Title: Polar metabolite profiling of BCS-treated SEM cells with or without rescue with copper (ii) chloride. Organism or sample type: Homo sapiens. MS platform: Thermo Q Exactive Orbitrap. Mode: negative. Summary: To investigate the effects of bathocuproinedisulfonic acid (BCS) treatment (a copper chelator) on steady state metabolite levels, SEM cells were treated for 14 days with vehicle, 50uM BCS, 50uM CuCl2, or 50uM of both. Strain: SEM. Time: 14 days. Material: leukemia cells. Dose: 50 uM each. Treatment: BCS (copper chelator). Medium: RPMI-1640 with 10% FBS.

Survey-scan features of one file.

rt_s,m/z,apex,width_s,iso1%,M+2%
10,135.945,2.1e6,56,-,-
14,75.009,9.9e6,7,-,-
17,75.009,9.7e6,6,-,-
30,75.009,9.3e6,7,-,-
38,75.009,9.6e6,8,-,-
42,75.009,9.3e6,4,-,-
43,75.009,9.6e6,4,-,-
43,94.981,4.4e6,19,-,-
48,75.009,9.6e6,8,-,-
56,94.981,4.5e6,7,-,-
59,75.009,8.9e6,4,-,-
65,75.009,8.9e6,8,-,-
71,75.009,8.9e6,6,-,-
74,94.981,4.6e6,9,-,-
82,75.009,8.9e6,12,-,-
82,94.981,4.5e6,6,-,-
89,94.981,4.6e6,6,-,-
91,75.009,8.9e6,14,-,-
103,75.009,9.0e6,11,-,-
104,885.556,1.4e7,7,52,20
104,339.200,3.3e6,7,21,5
104,883.540,2.2e6,7,64,-
106,311.169,1.4e7,8,19,3
106,325.185,1.3e7,7,18,4
106,654.305,5.9e6,7,27,5
106,788.551,5.9e6,10,45,19
106,284.259,2.2e6,7,20,-
107,283.264,2.1e7,8,20,3
107,297.153,7.1e6,8,19,-
107,766.545,2.7e6,13,48,-
107,312.291,2.4e6,9,25,-
109,255.233,3.0e7,9,18,1
110,422.996,5.9e8,9,19,8
110,379.007,5.0e8,9,16,8
110,226.018,1.2e8,9,9,4
110,153.997,8.5e7,12,6,4
110,333.014,5.6e7,9,14,13
110,306.985,4.4e7,9,12,8
110,242.013,4.3e7,9,11,4
110,847.007,4.2e7,9,38,24
110,350.975,3.3e7,9,14,8
110,332.006,1.0e7,9,-,-
110,454.968,8.3e6,9,16,17
110,349.009,7.5e6,10,21,11
110,152.989,7.4e6,12,-,-
110,347.034,7.1e6,9,18,-
110,364.988,6.3e6,10,22,-
110,276.987,3.9e6,9,12,11
110,180.012,3.2e6,12,-,-
110,391.024,2.3e6,9,16,-
111,336.327,4.0e6,8,25,-
112,169.992,6.0e6,13,-,-
112,275.979,3.6e6,8,-,-
112,224.002,2.2e6,8,-,-
113,374.245,7.7e6,9,25,-
113,274.003,7.1e6,7,10,-
113,408.981,5.4e6,9,14,19
113,260.992,2.6e6,10,-,-
115,293.176,6.8e6,10,-,-
115,820.575,3.8e6,22,43,-
115,846.594,2.6e6,17,41,-
115,309.171,2.5e6,8,21,-
115,199.170,2.4e6,10,-,-
116,75.009,9.2e6,22,-,-
117,547.962,1.9e7,10,24,40
117,528.273,2.5e6,9,26,-
117,258.008,2.1e6,7,-,-
119,171.139,4.7e6,10,10,-
122,157.123,1.5e7,9,9,-
123,192.049,1.1e7,7,11,5
123,333.092,8.9e6,7,16,5
123,289.102,2.3e6,7,15,8
125,143.108,8.6e6,10,9,-
125,165.041,2.9e6,9,4,13
126,373.130,3.8e6,9,20,3
131,242.176,6.7e6,6,14,1
132,129.092,1.0e7,7,8,-
132,457.054,3.8e6,7,19,7
132,208.007,2.9e6,7,12,-
138,155.986,5.7e7,7,7,34
138,199.976,1.5e7,7,9,33
138,161.036,8.2e6,7,8,1
138,141.983,8.1e6,7,6,32
138,125.988,5.9e6,7,6,34
138,129.056,3.2e6,7,5,-
138,126.996,2.5e6,7,5,32
140,135.056,2.5e7,4,8,-
140,115.076,1.8e7,6,7,-
140,75.009,9.2e6,7,-,-
140,515.981,4.8e6,4,21,9
140,312.996,2.2e6,8,10,10
141,259.031,1.6e7,6,28,-
150,75.009,8.9e6,8,-,-
158,91.022,2.7e6,52,3,4
159,75.009,8.7e6,8,-,-
162,94.981,5.3e6,68,-,-
165,170.001,1.7e7,14,8,32
165,261.937,2.4e6,13,7,-
167,232.987,2.9e6,11,5,3
168,94.981,5.6e6,6,-,-
170,75.009,8.6e6,8,-,-
171,259.031,1.0e7,31,30,-
174,195.030,3.1e6,18,9,-
176,178.992,5.5e6,75,8,4
176,121.029,5.0e6,14,7,-
176,227.020,3.3e6,12,10,-
176,254.067,2.8e6,17,11,2
180,148.994,2.8e6,76,-,-
185,121.029,3.4e6,15,-,-
186,75.009,8.4e6,6,-,-
188,111.009,4.1e7,12,6,1
188,83.014,5.7e6,12,5,-
194,94.981,5.8e6,25,-,-
194,151.040,2.6e6,16,9,-
195,223.025,2.6e6,19,13,-
198,410.960,7.1e6,17,-,-
198,75.009,8.9e6,6,3,-
198,126.968,5.0e6,9,-,-
200,122.991,5.0e6,9,-,-
200,124.991,3.5e6,15,-,-
204,458.909,2.6e7,44,17,19
204,381.970,3.0e6,24,-,-
206,126.968,8.4e6,4,-,-
207,75.009,8.6e6,6,-,-
209,122.991,9.7e6,6,-,-
210,94.981,5.9e6,54,-,-
213,338.958,1.4e7,29,14,13
213,292.964,1.3e7,43,12,-
213,126.968,1.3e7,7,-,-
213,122.991,1.2e7,4,-,-
213,854.889,4.5e6,19,-,-
213,365.975,3.8e6,29,-,-
213,123.009,3.7e6,16,-,-
214,426.937,3.1e8,34,17,12
216,75.009,8.3e6,23,-,-
216,142.963,7.5e6,66,-,-
216,129.019,4.6e6,12,-,-
219,126.968,1.4e7,9,-,-
219,136.004,3.8e6,50,-,-
220,186.957,6.7e6,64,-,-
220,170.958,3.5e6,51,-,-
220,426.907,2.5e6,31,-,-
222,110.991,3.0e7,18,-,-
222,122.991,2.1e7,9,-,-
222,114.968,2.9e6,44,-,-
223,382.947,3.6e6,37,-,-
223,155.966,2.8e6,60,-,-
226,107.991,4.5e6,20,-,-
226,289.953,3.4e6,54,-,-
228,184.961,7.3e7,69,7,-
228,822.914,9.9e6,42,-,-
228,257.867,2.1e6,4,-,-
229,154.963,3.7e7,70,-,-
229,117.019,3.2e6,12,-,-
229,824.912,2.5e6,36,42,-
230,228.951,1.6e7,60,-,-
230,126.968,1.4e7,50,-,-
232,140.982,7.6e6,12,-,-
233,291.957,4.0e6,9,-,-
235,110.991,4.2e7,9,-,-
235,122.991,3.8e7,13,-,-
235,123.009,5.3e6,52,-,-
236,394.992,9.2e6,15,-,-
238,110.991,5.6e7,16,-,-
238,258.000,4.6e6,13,-,-
239,395.188,2.2e6,11,-,-
239,257.872,6.0e6,8,-,-
239,394.759,4.8e6,9,-,-
239,156.959,3.8e6,51,-,-
239,823.916,3.6e6,54,-,-
241,140.982,1.4e7,12,-,-
242,394.882,2.1e6,11,-,-
242,139.989,1.9e7,16,-,-
242,123.999,4.4e6,19,-,-
242,261.974,3.3e6,9,-,-
242,153.007,2.6e6,39,-,-
244,260.969,2.1e6,15,-,-
245,258.010,7.0e6,16,-,-
245,258.000,7.0e6,9,-,-
245,258.093,6.8e6,12,-,-
247,394.992,1.1e7,7,-,-
249,153.992,9.2e6,31,-,-
249,106.996,3.3e6,20,-,-
251,395.051,2.2e6,4,-,-
251,110.991,6.7e7,6,-,-
251,75.009,3.1e6,15,-,-
252,170.991,2.6e6,15,-,-
252,353.974,2.2e6,7,-,-
254,140.982,2.0e7,13,-,-
254,335.016,2.7e6,23,-,-
254,255.980,2.3e6,29,-,-
255,110.991,7.5e7,4,-,-
255,173.007,2.5e6,26,-,-
257,139.989,2.8e7,19,-,-
257,155.976,3.6e6,57,-,-
257,218.990,2.5e6,12,-,-
258,395.188,2.6e6,8,-,-
258,260.969,3.0e6,10,-,-
258,138.942,2.3e6,19,-,-
260,153.992,1.2e7,16,-,-
